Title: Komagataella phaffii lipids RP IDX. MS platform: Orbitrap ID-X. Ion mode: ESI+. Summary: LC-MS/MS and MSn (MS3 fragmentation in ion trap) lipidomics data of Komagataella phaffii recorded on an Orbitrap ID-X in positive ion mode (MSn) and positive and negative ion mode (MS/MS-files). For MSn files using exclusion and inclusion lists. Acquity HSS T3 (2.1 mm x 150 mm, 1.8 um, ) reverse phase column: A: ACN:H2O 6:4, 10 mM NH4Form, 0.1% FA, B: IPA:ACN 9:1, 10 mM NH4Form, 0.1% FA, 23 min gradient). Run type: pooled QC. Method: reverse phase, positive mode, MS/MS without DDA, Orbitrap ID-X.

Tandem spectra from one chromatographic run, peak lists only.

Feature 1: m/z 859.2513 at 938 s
m/z 110.0642   34%, 147.0977   100%, 147.1103   73%, 202.0777   17%, 209.1015   47%, 289.3265   57%, 421.7234   63%, 540.6943   57%.

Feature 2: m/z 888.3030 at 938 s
m/z 93.9543   32%, 147.1001   100%, 147.1127   78%, 202.0777   16%, 208.8023   50%, 253.0358   61%, 457.9205   68%, 497.5972   65%.

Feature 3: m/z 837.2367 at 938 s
m/z 118.0220   25%, 147.0970   38%, 147.1099   35%, 154.9505   28%, 167.0556   43%, 171.9953   28%, 202.0777   9%, 239.0949   85%, 240.0967   38%, 285.0091   37%, 286.0108   41%, 299.0591   38%, 300.0634   59%, 301.0604   73%, 302.0612   52%, 355.0702   54%, 356.0711   90%, 357.0686   98%, 358.0696   100%, 360.0236   41%, 363.0249   36%.

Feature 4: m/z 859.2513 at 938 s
m/z 99.9035   35%, 147.0971   90%, 147.1093   100%, 175.0035   56%, 202.0777   22%, 207.9543   73%.

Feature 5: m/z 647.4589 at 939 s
m/z 111.1172   24%, 136.9539   20%, 202.0777   7%, 238.8444   20%, 441.2953   28%, 442.2968   89%, 466.0303   19%, 592.3921   22%, 647.4619   100%.

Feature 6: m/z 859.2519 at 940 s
m/z 95.9314   13%, 147.0954   27%, 147.1083   40%, 202.0777   9%, 276.7778   25%, 300.3550   26%, 350.2333   26%, 460.0068   26%, 859.2509   100%.

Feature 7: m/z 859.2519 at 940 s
m/z 97.9181   28%, 99.1183   27%, 147.0996   100%, 147.1115   67%, 202.0777   19%, 474.4729   53%, 545.8265   57%.

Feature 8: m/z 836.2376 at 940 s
m/z 105.9754   28%, 120.8857   32%, 147.0982   69%, 147.1102   71%, 165.0260   48%, 167.0549   36%, 202.0777   14%, 223.9594   40%, 239.0970   58%, 299.0619   84%, 355.0692   73%, 357.0667   100%, 358.0673   52%, 771.9981   45%, 826.3354   52%.

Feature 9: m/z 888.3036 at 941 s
m/z 92.9518   31%, 123.1091   43%, 147.1021   100%, 147.1147   77%, 185.7970   45%, 202.0777   14%, 398.3810   60%, 569.1615   56%.

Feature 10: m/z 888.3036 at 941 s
m/z 109.0441   50%, 140.1113   58%, 169.8744   68%, 172.9098   60%, 202.0777   20%, 424.7068   80%, 548.4314   100%, 803.8829   75%.

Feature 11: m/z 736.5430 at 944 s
m/z 88.9533   3%, 103.8706   4%, 104.0014   4%, 147.1119   7%, 202.0777   2%, 258.0687   7%, 427.7511   7%, 551.2264   8%, 554.2992   6%, 579.5109   7%, 616.4154   7%, 736.5439   100%.

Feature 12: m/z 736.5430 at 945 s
m/z 96.8991   31%, 129.8312   48%, 142.0523   46%, 147.1028   100%, 147.1155   72%, 202.0777   18%.

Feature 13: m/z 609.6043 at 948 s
m/z 91.9945   4%, 284.0089   5%, 355.0693   9%, 565.5675   100%.

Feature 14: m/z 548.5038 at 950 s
m/z 146.0752   3%, 147.1112   3%, 149.0598   6%, 167.0704   18%, 232.1637   4%, 265.8611   3%, 306.0139   3%, 419.3533   100%, 434.2062   4%, 443.1125   3%, 475.4163   87%.

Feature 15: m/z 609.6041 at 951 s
m/z 77.8755   5%, 147.1158   6%, 355.0693   7%, 392.6721   6%, 565.5679   100%, 565.6630   10%, 609.6068   8%.

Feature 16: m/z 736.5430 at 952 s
m/z 94.9043   3%, 147.0988   5%, 153.8051   4%, 202.0777   2%, 212.9555   5%, 216.8207   5%, 527.6287   6%, 736.5419   100%.

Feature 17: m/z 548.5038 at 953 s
m/z 147.0962   5%, 147.1089   9%, 149.0596   14%, 164.8970   5%, 167.0703   20%, 291.8083   5%, 419.3534   100%, 419.6802   5%, 475.4160   92%, 548.5081   6%.

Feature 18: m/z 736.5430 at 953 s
m/z 97.0951   49%, 110.9069   61%, 112.8823   53%, 134.0919   63%, 147.1064   82%, 147.1192   86%, 202.0777   25%, 206.1562   77%, 287.9404   90%, 531.8267   99%, 551.7101   100%, 603.7479   96%.

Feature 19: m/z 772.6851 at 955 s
m/z 97.1124   3%, 147.0998   6%, 147.1133   5%, 361.9373   6%, 666.5200   7%, 699.5866   100%, 772.6757   41%.

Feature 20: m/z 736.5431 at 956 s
m/z 147.1090   100%, 202.0777   23%, 202.0979   3%, 379.2970   78%, 390.1281   70%.

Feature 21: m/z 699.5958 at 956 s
m/z 85.1021   16%, 97.1020   8%, 105.0018   100%, 106.0052   5%, 111.1179   7%, 123.0121   8%, 143.0176   5%, 147.0997   4%, 210.8623   4%, 430.3129   4%.

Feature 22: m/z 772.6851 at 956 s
m/z 147.0921   11%, 147.1044   15%, 202.0777   4%, 261.2304   11%, 699.6048   13%, 700.5991   100%.

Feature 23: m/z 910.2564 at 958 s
m/z 167.0553   32%, 225.0431   40%, 239.0951   64%, 240.0963   27%, 241.0926   34%, 285.0100   23%, 286.0103   17%, 287.0081   21%, 299.0623   47%, 300.0628   28%, 301.0602   43%, 355.0708   47%, 356.0712   41%, 357.0690   67%, 358.0696   27%, 359.0291   65%, 360.0298   57%, 361.0277   100%, 362.0273   36%, 363.0257   24%, 430.0906   14%, 431.0883   24%.

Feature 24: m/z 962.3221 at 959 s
m/z 140.0911   46%, 147.0962   84%, 147.1086   100%, 202.0777   15%, 221.9635   58%, 248.1406   60%, 409.8747   68%, 534.1289   71%, 739.8454   73%.

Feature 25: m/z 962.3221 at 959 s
m/z 126.9609   48%, 147.0982   99%, 147.1101   100%, 156.1060   56%, 159.8678   50%, 167.9210   56%, 202.0777   20%, 203.7642   58%, 215.0535   52%, 243.0820   62%, 337.2231   59%, 589.8923   66%.

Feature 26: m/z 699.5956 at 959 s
m/z 83.0862   6%, 85.1023   15%, 97.1024   10%, 99.1175   3%, 105.0018   100%, 107.0174   3%, 111.1180   6%, 123.0122   7%, 147.0983   4%, 147.1109   5%, 159.0134   4%, 429.3112   4%, 457.2627   3%.

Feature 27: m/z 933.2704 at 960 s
m/z 95.9904   42%, 108.1231   42%, 112.8620   48%, 122.1516   53%, 132.9982   50%, 147.0978   88%, 147.1103   100%, 202.0777   20%, 328.1588   70%.

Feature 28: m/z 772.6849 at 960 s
m/z 96.8971   7%, 142.9409   11%, 147.0976   20%, 147.1098   25%, 202.0777   4%, 443.6663   15%, 530.1999   14%, 657.9551   13%, 664.5218   19%, 666.5259   23%, 690.2244   13%, 699.5958   100%, 772.6815   24%.

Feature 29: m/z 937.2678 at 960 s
m/z 98.9646   34%, 113.0975   39%, 113.1496   41%, 120.9369   35%, 147.0921   81%, 147.1049   100%, 147.1175   50%, 164.8988   53%, 202.0777   19%, 662.7639   60%.

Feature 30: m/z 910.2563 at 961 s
m/z 167.0555   41%, 221.0845   21%, 225.0425   32%, 227.0409   24%, 239.0951   58%, 240.0951   31%, 241.0924   33%, 285.0106   21%, 287.0067   23%, 299.0624   55%, 300.0635   36%, 301.0601   54%, 355.0703   53%, 356.0716   45%, 357.0687   79%, 358.0700   26%, 359.0291   71%, 360.0295   61%, 361.0272   100%, 362.0284   45%, 363.0253   29%, 431.0862   29%.

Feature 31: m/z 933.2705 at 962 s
m/z 147.0956   9%, 147.1078   12%, 202.0777   2%, 933.2714   100%.

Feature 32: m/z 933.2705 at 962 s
m/z 105.1022   36%, 140.9097   43%, 147.0946   90%, 147.1066   100%, 202.0777   16%, 428.4352   56%, 506.1440   59%.

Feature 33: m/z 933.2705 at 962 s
m/z 147.0955   100%, 147.1070   100%, 202.0777   20%, 338.7527   80%, 423.2889   85%, 457.8222   72%, 698.8483   75%.

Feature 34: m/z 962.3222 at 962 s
m/z 103.1192   41%, 119.0140   39%, 147.0999   85%, 147.1122   100%, 172.9788   54%, 202.0777   18%, 265.0167   65%, 520.0239   68%, 561.6718   62%, 703.3004   67%, 773.1226   73%, 784.4454   64%.

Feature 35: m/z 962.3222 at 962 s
m/z 143.8601   35%, 147.0950   42%, 147.1072   100%, 151.1769   38%, 202.0777   12%, 411.9937   49%, 426.3073   54%, 686.1537   49%.

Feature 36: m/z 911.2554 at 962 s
m/z 102.9899   19%, 147.0908   30%, 147.1030   44%, 167.0547   59%, 187.2167   28%, 202.0777   9%, 207.8440   31%, 227.0409   34%, 241.0912   35%, 287.0134   31%, 301.0597   65%, 313.8407   33%, 356.0707   55%, 357.0659   63%, 358.0675   58%, 360.0304   44%, 361.0260   100%, 362.0267   55%.

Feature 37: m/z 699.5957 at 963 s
m/z 85.1023   15%, 97.1026   12%, 105.0020   100%, 105.1117   5%, 111.1183   9%, 122.9818   5%, 123.0126   6%, 147.0905   5%, 147.1044   9%, 147.1166   6%, 195.0307   5%, 195.1569   5%, 273.7394   5%, 374.3467   5%.

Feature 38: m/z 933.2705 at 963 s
m/z 95.0612   27%, 147.0968   89%, 147.1092   100%, 158.9161   43%, 202.0777   14%, 436.7906   57%.

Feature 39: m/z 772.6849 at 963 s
m/z 98.8558   14%, 114.8702   16%, 136.9409   18%, 147.0976   48%, 147.1099   43%, 153.0106   26%, 178.1904   21%, 202.0777   7%, 335.2372   23%, 344.2595   24%, 608.4501   37%, 666.5269   49%, 698.3406   27%, 699.5948   100%, 772.6838   47%.

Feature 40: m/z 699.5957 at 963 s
m/z 85.1005   15%, 105.0001   100%, 143.9723   13%, 147.0889   18%, 147.1014   19%, 202.0777   4%, 297.8591   13%, 455.2415   13%, 583.4994   15%.

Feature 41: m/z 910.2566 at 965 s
m/z 109.9515   5%, 121.0298   6%, 121.0397   5%, 147.0931   7%, 147.1052   10%, 202.0777   3%, 286.7574   7%, 355.0705   14%, 357.0689   15%, 358.7551   8%, 427.2201   8%, 429.0876   15%, 430.0916   11%, 431.0888   37%, 432.0854   12%, 433.0876   17%, 489.5346   8%, 636.8022   8%, 822.9594   9%, 910.2579   100%.

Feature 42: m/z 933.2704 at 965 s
m/z 147.0956   98%, 147.1081   100%, 147.9850   71%, 184.9240   79%, 202.0777   27%, 322.6636   88%, 339.6894   81%, 342.2059   78%, 400.0049   80%, 841.8563   97%.

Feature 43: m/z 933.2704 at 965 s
m/z 134.1720   48%, 147.0971   72%, 147.1094   100%, 151.8262   49%, 182.1473   47%, 202.0777   17%, 344.0454   57%, 348.8506   55%, 652.0265   71%, 830.8780   60%, 878.0881   63%.

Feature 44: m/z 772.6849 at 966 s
m/z 147.1080   20%, 168.1615   15%, 198.0746   17%, 202.0777   5%, 392.1547   16%, 666.5331   35%, 699.5964   100%, 772.6913   22%.

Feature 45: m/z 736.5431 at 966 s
m/z 100.0542   28%, 147.0976   92%, 147.1104   100%, 202.0777   13%.

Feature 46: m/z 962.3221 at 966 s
m/z 147.0944   97%, 147.1069   83%, 202.0777   26%, 614.3721   100%.

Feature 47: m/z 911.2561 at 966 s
m/z 166.1332   44%, 172.0873   47%, 202.0777   17%, 343.6708   47%, 348.7885   48%, 363.6545   58%, 391.8962   56%, 426.1938   57%, 911.2569   100%.

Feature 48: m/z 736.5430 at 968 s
m/z 147.1087   6%, 202.0777   2%, 291.0438   5%, 411.3843   6%, 604.0132   6%, 736.5441   100%.

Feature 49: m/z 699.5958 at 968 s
m/z 85.1005   22%, 105.0003   100%, 127.9892   10%, 147.1070   22%, 202.0777   3%.

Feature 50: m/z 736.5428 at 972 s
m/z 89.9829   21%, 141.9905   38%, 143.9551   40%, 147.0974   71%, 147.1101   100%, 173.9280   42%, 202.0777   14%, 548.2514   46%, 658.4543   51%.

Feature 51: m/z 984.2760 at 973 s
m/z 149.0447   26%, 167.0553   55%, 225.0427   50%, 226.0434   19%, 227.0406   21%, 239.0948   77%, 240.0956   34%, 241.0925   35%, 285.0096   22%, 287.0073   19%, 299.0616   100%, 300.0624   60%, 301.0597   77%, 302.0604   22%, 355.0697   41%, 356.0701   32%, 357.0681   49%, 359.0282   71%, 360.0286   56%, 361.0263   86%, 362.0268   26%, 417.0346   25%.

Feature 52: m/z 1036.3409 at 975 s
m/z 109.0935   37%, 147.0963   100%, 147.1083   100%, 202.0777   16%, 232.8561   52%, 247.9809   49%, 263.9810   54%, 344.2188   62%, 400.6757   60%, 788.3247   57%, 866.6051   63%.

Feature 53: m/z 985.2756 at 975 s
m/z 149.0448   25%, 167.0553   62%, 225.0433   50%, 226.0435   27%, 227.0411   27%, 239.0954   77%, 240.0968   37%, 241.0932   43%, 285.0111   23%, 299.0629   95%, 300.0633   77%, 301.0609   97%, 302.0612   38%, 355.0712   32%, 356.0720   33%, 357.0695   56%, 358.0704   36%, 359.0300   60%, 360.0302   62%, 361.0283   100%, 362.0291   52%, 363.0269   27%.

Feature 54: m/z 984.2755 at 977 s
m/z 149.0449   23%, 167.0555   53%, 225.0430   46%, 226.0437   20%, 227.0408   18%, 239.0950   67%, 240.0961   30%, 241.0930   35%, 285.0098   20%, 287.0077   17%, 299.0620   100%, 300.0626   58%, 301.0599   85%, 302.0602   21%, 355.0702   35%, 356.0706   32%, 357.0682   48%, 359.0287   68%, 360.0291   55%, 361.0268   85%, 362.0268   28%, 417.0349   26%.

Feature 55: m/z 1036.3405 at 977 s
m/z 139.9528   44%, 147.0958   100%, 147.1079   97%, 202.0777   15%, 203.2061   53%, 356.3788   56%, 510.7478   58%, 1028.7069   64%.

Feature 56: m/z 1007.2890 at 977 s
m/z 107.9768   2%, 147.0993   7%, 147.1120   6%, 156.1589   3%, 202.0777   1%, 677.9846   4%, 922.2244   5%, 931.4932   4%, 1007.2895   100%.

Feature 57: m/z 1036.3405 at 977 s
m/z 122.0375   34%, 147.1005   100%, 147.1134   94%, 159.9013   42%, 177.1001   48%, 202.0777   15%, 206.8529   48%, 238.0269   50%, 391.1609   51%, 404.3793   50%, 422.3616   60%, 464.2643   52%, 585.7289   51%, 973.9529   50%.

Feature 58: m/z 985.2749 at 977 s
m/z 149.0446   26%, 167.0551   68%, 169.0523   21%, 225.0429   38%, 226.0436   21%, 227.0405   26%, 239.0948   67%, 240.0958   42%, 241.0927   45%, 299.0621   85%, 300.0631   65%, 301.0598   100%, 302.0599   39%, 355.0701   36%, 356.0714   29%, 357.0688   56%, 358.0689   30%, 359.0289   50%, 360.0293   59%, 361.0269   83%, 362.0278   48%, 417.0356   25%.

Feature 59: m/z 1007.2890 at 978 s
m/z 129.8550   42%, 147.0914   64%, 147.1035   100%, 147.1159   51%, 202.0777   20%, 244.8856   60%, 443.4728   56%, 651.7666   74%, 988.5046   66%.

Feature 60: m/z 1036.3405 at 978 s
m/z 147.1037   100%, 147.1165   71%, 193.8683   57%, 202.0777   16%, 209.2289   52%, 234.8708   52%, 234.9675   61%, 401.2729   57%, 486.8219   62%.
